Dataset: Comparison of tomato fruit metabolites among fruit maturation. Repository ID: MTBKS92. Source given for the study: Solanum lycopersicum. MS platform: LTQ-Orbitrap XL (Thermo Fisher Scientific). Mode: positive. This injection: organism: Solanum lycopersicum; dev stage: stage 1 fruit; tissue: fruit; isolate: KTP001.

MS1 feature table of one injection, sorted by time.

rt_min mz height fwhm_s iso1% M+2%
28.92 327.047 4.2e4 23 - -
28.95 578.004 3.1e4 11 - -
29.08 346.222 6.4e4 321 - -
29.11 327.053 4.7e4 17 - -
29.11 577.953 3.8e4 15 - -
29.11 578.031 3.3e4 30 - -
29.11 577.982 3.3e4 19 - -
29.11 577.912 3.0e4 34 - -
29.17 235.175 4.3e4 32 - -
29.17 578.012 3.1e4 15 - -
29.17 577.875 3.0e4 19 - -
29.23 327.064 4.9e4 23 - -
29.27 199.208 6.6e4 38 - -
29.27 578.108 3.4e4 15 - -
29.30 327.069 4.8e4 15 - -
29.33 364.233 5.7e4 317 - -
29.33 235.175 5.0e4 50 - -
29.36 199.206 6.6e4 11 - -
29.39 235.184 6.7e4 27 - -
29.46 199.208 6.5e4 6 - -
29.49 327.048 4.8e4 13 - -
29.49 577.677 3.0e4 15 - -
29.55 327.053 3.3e4 15 - -
29.58 577.831 3.0e4 19 - -
29.58 199.133 3.0e4 27 - -
29.61 289.248 4.5e4 13 - -
29.65 578.010 2.9e4 11 - -
29.71 199.203 5.9e4 15 - -
29.74 232.191 3.1e4 13 - -
29.77 235.185 7.5e4 36 16 -
29.80 199.199 6.9e4 35 - -
29.90 235.176 6.3e4 23 - -
30.03 327.055 3.4e4 19 - -
30.06 158.154 3.7e4 21 - -
30.06 578.273 3.4e4 11 - -
30.12 578.205 3.4e4 11 - -
30.12 578.165 3.1e4 25 - -
30.22 294.264 1.8e5 25 19 -
30.22 266.233 1.1e5 23 - -
30.22 173.154 1.1e5 27 - -
30.22 115.112 5.1e4 25 - -
30.35 235.174 4.4e4 13 - -
30.38 152.071 3.5e4 25 - -
30.38 196.091 3.0e4 110 - -
30.47 556.275 7.1e4 13 27 -
30.47 577.758 3.3e4 8 - -
30.47 577.808 3.1e4 21 - -
30.50 327.053 4.5e4 13 - -
30.50 577.715 4.1e4 15 - -
30.54 320.207 3.5e4 15 - -
30.54 578.106 3.3e4 25 - -
30.57 577.906 3.8e4 114 - -
30.63 302.196 4.2e4 660 - -
30.63 577.942 3.2e4 17 - -
30.66 199.193 6.1e4 11 - -
30.66 577.864 3.3e4 26 - -
30.72 223.064 3.6e4 15 - -
30.72 343.248 3.2e4 28 - -
30.75 645.292 6.9e4 11 35 -
30.75 327.043 5.4e4 17 - -
30.75 578.096 3.4e4 13 - -
30.82 578.064 3.3e4 42 - -
30.85 327.058 4.3e4 6 - -
30.88 327.052 6.1e4 13 - -
30.88 360.238 4.2e4 40 - -
30.88 578.135 3.4e4 21 - -
30.91 578.040 3.6e4 23 - -
30.91 578.124 2.9e4 17 - -
30.97 578.010 3.2e4 11 - -
31.07 199.190 5.4e4 9 - -
31.10 235.184 6.6e4 13 - -
31.10 578.082 3.8e4 11 - -
31.13 645.292 1.2e5 13 31 -
31.13 195.138 3.1e4 49 - -
31.16 327.058 6.0e4 7 - -
31.20 577.812 3.9e4 61 - -
31.20 577.606 2.9e4 13 - -
31.23 237.148 3.0e4 74 - -
31.26 376.233 4.3e4 129 - -
31.29 235.176 6.2e4 44 - -
31.38 577.786 4.4e4 32 - -
31.38 577.716 3.8e4 15 - -
31.38 608.268 3.6e4 29 - -
31.38 577.734 3.4e4 15 - -
31.42 199.191 7.6e4 27 - -
31.42 577.754 4.6e4 17 - -
31.42 577.848 4.2e4 13 - -
31.42 312.998 4.0e4 55 - -
31.45 1093.739 1.4e5 13 - -
31.45 1092.736 7.8e4 8 - -
31.45 327.074 4.5e4 6 - -
31.45 577.881 3.7e4 34 - -
31.45 578.017 3.1e4 23 - -
31.48 1092.987 1.7e5 11 103 -
31.48 818.412 9.7e4 9 64 -
31.48 577.830 3.8e4 15 - -
31.48 641.271 3.4e4 55 35 -
31.48 577.772 2.9e4 23 - -
31.54 199.192 6.7e4 17 - -
31.54 235.176 6.0e4 15 - -
31.54 235.186 6.0e4 23 - -
31.54 235.173 4.8e4 19 - -
31.54 577.895 3.2e4 40 - -
31.57 577.798 3.7e4 23 - -
31.57 235.169 3.2e4 38 - -
31.61 327.044 3.5e4 15 - -
31.61 577.961 2.9e4 11 - -
31.61 577.948 2.9e4 21 - -
31.64 125.986 1.0e5 907 - -
31.64 199.181 8.9e4 108 16 -
31.67 327.052 5.6e4 13 - -
31.67 327.057 4.9e4 13 - -
31.67 577.859 3.5e4 13 - -
31.70 577.932 3.5e4 53 - -
31.76 327.062 4.2e4 30 - -
31.83 255.159 5.1e4 325 - -
31.89 327.082 5.0e4 8 - -
31.89 269.175 3.6e4 40 - -
31.89 271.190 3.0e4 32 - -
31.92 235.176 6.3e4 31 - -
31.96 199.189 6.3e4 34 - -
31.96 288.181 4.6e4 31 - -
31.96 327.073 4.5e4 31 - -
31.96 289.237 3.6e4 17 - -
31.99 327.064 3.7e4 21 - -
31.99 577.714 3.7e4 8 - -
31.99 577.766 3.0e4 15 - -
32.08 235.185 8.5e4 19 - -
32.08 577.819 3.0e4 17 - -
32.24 199.184 5.2e4 19 - -
32.24 332.207 5.2e4 184 - -
32.37 199.186 6.8e4 19 - -
32.43 330.227 3.1e4 74 - -
32.47 199.186 5.9e4 8 - -
32.47 578.049 2.9e4 8 - -
32.53 199.180 8.2e4 21 - -
32.53 327.061 4.8e4 10 - -
32.69 327.041 5.4e4 13 - -
32.69 578.148 3.9e4 21 - -
32.69 578.210 3.3e4 7 - -
32.69 578.044 3.2e4 13 - -
32.72 235.175 6.3e4 19 - -
32.75 578.026 3.4e4 26 - -
32.75 577.964 2.9e4 25 - -
32.75 130.159 2.9e4 113 - -
32.78 199.180 1.0e5 31 - -
32.81 199.175 3.1e4 33 - -
32.84 578.107 3.7e4 22 - -
32.90 327.054 5.5e4 18 - -
32.90 577.824 4.0e4 13 - -
32.90 175.148 3.8e4 37 - -
32.90 211.169 3.7e4 37 - -
32.93 193.159 4.6e4 33 - -
32.96 273.254 1.0e5 37 - -
32.96 260.222 3.3e4 15 - -
32.99 577.919 3.6e4 54 - -
33.02 327.063 5.4e4 13 - -
33.08 578.038 3.7e4 18 - -
33.08 327.058 3.6e4 22 - -
33.08 577.941 3.3e4 21 - -
33.15 577.802 3.2e4 13 - -
33.18 327.053 4.6e4 9 - -
33.24 199.177 5.7e4 13 - -
33.27 327.068 3.5e4 8 - -
33.37 199.173 5.9e4 15 - -
33.37 301.164 3.8e4 56 - -
33.37 578.103 3.5e4 44 - -
33.40 336.202 4.0e4 40 - -
33.46 327.056 4.8e4 15 - -
33.56 327.072 3.9e4 12 - -
33.59 235.175 4.0e4 15 - -
33.59 578.154 3.4e4 17 - -
33.65 235.184 1.2e5 8 - -
33.65 235.176 7.3e4 42 - -
33.65 327.061 5.1e4 10 - -
33.65 577.982 2.9e4 21 - -
33.72 327.041 3.2e4 13 - -
33.78 199.180 7.5e4 168 - -
33.78 577.373 4.1e4 13 - -
33.78 578.065 3.5e4 23 - -
33.81 327.053 6.2e4 19 - -
33.81 199.181 5.8e4 13 - -
33.81 577.957 5.0e4 10 - -
33.81 577.902 4.4e4 10 - -
33.81 578.014 2.9e4 17 - -
33.88 352.233 4.1e4 146 - -
33.94 294.243 3.1e4 21 - -
34.04 818.914 3.4e4 17 - -
34.17 235.184 9.9e4 24 - -
34.17 327.040 3.2e4 15 - -
34.17 577.775 2.9e4 19 - -
34.20 577.625 3.7e4 11 - -
34.29 199.173 6.1e4 31 - -
34.29 327.065 3.9e4 30 - -
34.29 577.889 3.8e4 9 - -
34.35 327.051 4.8e4 15 - -
34.35 577.752 3.8e4 16 - -
34.35 577.704 2.9e4 9 - -
34.38 327.061 5.1e4 16 - -
34.38 577.857 3.8e4 18 - -
34.38 190.056 3.1e4 157 - -
34.41 190.060 3.0e4 34 - -
34.47 327.068 3.1e4 14 - -
34.47 190.054 3.1e4 34 - -
34.50 577.877 3.9e4 12 - -
34.50 610.304 3.0e4 15 - -
34.50 190.049 2.9e4 34 - -
34.52 199.168 5.9e4 24 - -
34.52 327.074 4.9e4 14 - -
34.52 190.063 3.2e4 64 - -
34.52 190.059 3.2e4 95 - -
34.52 190.065 3.1e4 92 - -
34.55 190.060 2.9e4 288 - -
34.58 327.055 4.8e4 15 - -
34.61 240.196 4.6e4 14 - -
34.61 577.866 3.7e4 28 - -
34.61 190.070 2.9e4 43 - -
34.70 199.172 5.0e4 5 - -
34.73 327.069 5.4e4 15 - -
34.73 577.967 2.9e4 23 - -
34.82 578.059 3.2e4 13 - -
34.82 578.041 3.0e4 17 - -
34.85 578.112 3.2e4 8 - -
34.92 235.185 7.0e4 21 - -
34.92 235.175 5.5e4 36 - -
34.92 818.413 3.7e4 10 - -
34.95 577.742 3.0e4 25 - -
34.98 577.701 3.2e4 19 - -
34.98 577.766 2.9e4 32 - -
35.08 327.030 4.0e4 13 - -
35.11 577.840 5.2e4 13 - -
35.11 327.035 5.1e4 10 - -
35.11 577.898 3.3e4 34 - -
35.17 327.041 5.1e4 12 - -
35.24 327.048 5.1e4 12 - -
35.30 578.014 3.9e4 19 - -
35.30 578.103 3.8e4 10 - -
35.30 199.163 3.7e4 17 - -
35.33 199.165 6.0e4 17 - -
35.33 577.799 3.1e4 14 - -
35.46 577.767 3.2e4 7 - -
35.49 327.045 6.7e4 15 - -
35.49 199.167 6.4e4 14 - -
35.49 190.064 3.6e4 132 - -
35.49 577.906 3.1e4 18 - -
35.49 190.059 2.9e4 268 - -
35.52 235.184 8.3e4 7 - -
35.52 235.187 3.3e4 17 - -
35.55 199.169 5.0e4 9 - -
35.55 578.103 3.4e4 7 - -
35.61 762.211 1.4e5 16 37 83
35.61 105.070 1.2e5 14 - -
35.61 474.249 7.4e4 16 25 -
35.61 418.222 5.2e4 16 25 -
35.61 281.102 4.8e4 16 - -
35.61 766.204 3.9e4 16 - -
35.61 369.170 3.8e4 12 - -
35.61 409.162 3.2e4 16 - -
35.70 577.880 3.3e4 11 - -
35.79 199.162 4.9e4 13 - -
35.82 578.178 2.9e4 31 - -
35.85 327.060 4.1e4 19 - -
35.92 235.177 6.2e4 15 - -
35.92 199.163 6.0e4 15 - -
35.92 235.185 5.4e4 21 - -
35.95 327.054 5.8e4 9 - -
35.95 578.192 3.4e4 25 - -
35.95 578.262 3.1e4 29 - -
35.98 578.210 2.9e4 17 - -
36.01 578.142 3.4e4 9 - -
36.05 327.050 5.3e4 13 - -
36.11 199.158 3.9e4 9 - -
36.11 583.255 3.2e4 9 34 -
36.17 199.160 6.1e4 65 - -
36.20 255.195 3.7e4 29 - -
36.20 578.307 3.3e4 10 - -
36.20 448.290 3.3e4 163 - -
36.27 327.035 3.2e4 21 - -
36.30 578.348 3.4e4 25 - -
36.36 578.187 3.1e4 6 - -
36.40 327.045 4.8e4 19 - -
36.40 578.113 3.7e4 31 - -
36.46 288.253 4.6e4 19 - -
36.46 578.374 4.3e4 19 - -
36.46 578.236 4.0e4 17 - -
36.52 374.254 3.3e4 80 - -
36.55 235.176 5.3e4 23 - -
36.62 577.974 4.5e4 8 - -
36.65 390.249 4.8e4 82 - -
36.65 577.927 2.9e4 12 - -
36.75 577.948 3.0e4 17 - -
36.78 235.177 8.1e4 17 - -
36.78 327.031 3.5e4 21 - -
36.78 578.249 3.4e4 19 - -
36.84 327.036 4.5e4 27 - -
36.88 536.268 3.8e4 17 - -
37.00 199.163 5.1e4 27 - -
37.10 578.093 4.1e4 10 - -
37.10 577.965 3.6e4 11 - -
37.10 392.264 3.6e4 57 - -
37.16 199.180 7.6e4 432 - -
37.16 578.330 3.3e4 13 - -
37.26 578.153 4.1e4 13 - -
37.29 199.155 5.3e4 10 - -
37.29 327.053 4.2e4 15 - -
37.29 583.255 3.1e4 15 47 -
37.35 327.059 3.8e4 13 - -
37.51 235.175 6.6e4 33 - -
37.54 199.156 5.8e4 21 - -
37.54 578.079 4.6e4 11 - -
37.58 578.012 3.1e4 31 - -
37.70 199.159 6.0e4 12 - -
37.70 578.131 3.7e4 19 - -
37.77 578.226 3.2e4 21 - -
37.77 578.220 2.9e4 19 - -
37.83 316.285 6.2e4 13 - -
37.86 578.188 3.7e4 13 - -
37.90 378.044 3.0e4 19 - -
37.93 182.985 8.8e4 357 - -
37.93 578.171 3.6e4 17 - -
37.96 327.051 4.7e4 21 - -
37.99 235.184 1.1e5 14 - -
38.03 235.176 9.5e4 16 - -
38.03 199.156 5.8e4 15 - -
38.06 578.240 3.0e4 27 - -
38.12 169.086 8.6e4 1239 - -
38.12 327.058 6.0e4 6 - -
38.12 578.022 3.1e4 13 - -
38.12 235.170 3.1e4 46 - -
38.19 235.174 3.7e4 11 - -
38.22 235.185 8.6e4 35 - -
38.28 199.158 5.7e4 12 - -
38.31 327.039 4.7e4 17 - -
38.31 577.965 3.6e4 10 - -
38.31 577.936 3.4e4 17 - -
38.41 578.127 3.1e4 11 - -
38.44 578.071 3.2e4 28 - -
38.44 254.211 3.1e4 15 - -
38.44 462.270 2.9e4 38 - -
38.50 577.855 3.2e4 13 - -
38.53 102.090 4.8e4 7 - -
38.53 578.217 3.7e4 7 - -
38.53 190.055 2.9e4 47 - -
38.56 199.155 6.9e4 37 - -
38.59 578.281 3.6e4 18 - -
38.65 199.156 5.7e4 13 - -
38.68 578.305 3.3e4 25 - -
38.68 578.130 3.0e4 17 - -
38.71 235.175 5.9e4 47 - -
38.71 578.350 3.9e4 21 - -
38.71 327.022 3.7e4 10 - -
38.78 199.151 6.0e4 15 - -
38.81 327.028 4.6e4 10 - -
38.81 578.113 3.2e4 15 - -
38.91 578.233 3.0e4 17 - -
38.91 578.337 2.9e4 42 - -
38.94 252.232 3.2e4 17 - -
38.97 199.152 6.8e4 23 - -
38.97 578.009 3.5e4 25 - -
38.97 577.977 3.5e4 15 59 -
39.04 327.036 4.5e4 21 - -
39.13 578.091 3.0e4 34 - -
39.16 327.028 5.7e4 23 - -
39.20 578.044 3.1e4 33 - -
39.26 235.176 6.1e4 48 - -
39.26 235.185 5.8e4 23 - -
39.29 199.153 5.9e4 21 - -
39.35 578.148 3.2e4 21 - -
39.39 578.220 3.3e4 19 - -
39.42 235.187 4.2e4 11 - -
39.48 199.155 5.8e4 33 - -
39.48 578.057 3.9e4 19 - -
39.52 227.201 5.5e4 29 22 -
39.55 241.143 3.1e4 126 - -
39.58 578.032 3.3e4 17 - -
39.68 578.019 3.3e4 44 - -
39.71 199.152 7.0e4 29 - -
39.71 578.222 3.0e4 8 - -
39.74 327.037 4.7e4 15 - -
39.74 578.296 3.2e4 12 - -
39.74 578.201 2.9e4 10 - -
39.77 578.081 3.2e4 33 - -
39.83 327.029 4.4e4 8 - -
39.87 577.964 4.3e4 21 - -
39.87 268.227 3.1e4 19 - -
39.90 213.149 1.8e5 23 - -
39.90 327.041 5.2e4 17 - -
39.90 578.118 4.0e4 12 - -
39.93 181.122 1.5e5 25 11 -
40.09 327.044 3.9e4 10 - -
40.12 327.051 5.1e4 10 - -
40.12 578.055 2.9e4 15 - -
40.16 577.994 3.4e4 11 - -
40.25 577.929 3.7e4 26 - -
40.25 577.909 3.3e4 28 - -
40.31 190.060 3.4e4 74 - -
40.31 190.051 3.0e4 106 - -
40.31 578.177 3.0e4 11 - -
40.31 577.887 2.9e4 30 - -
40.31 190.053 2.9e4 228 - -
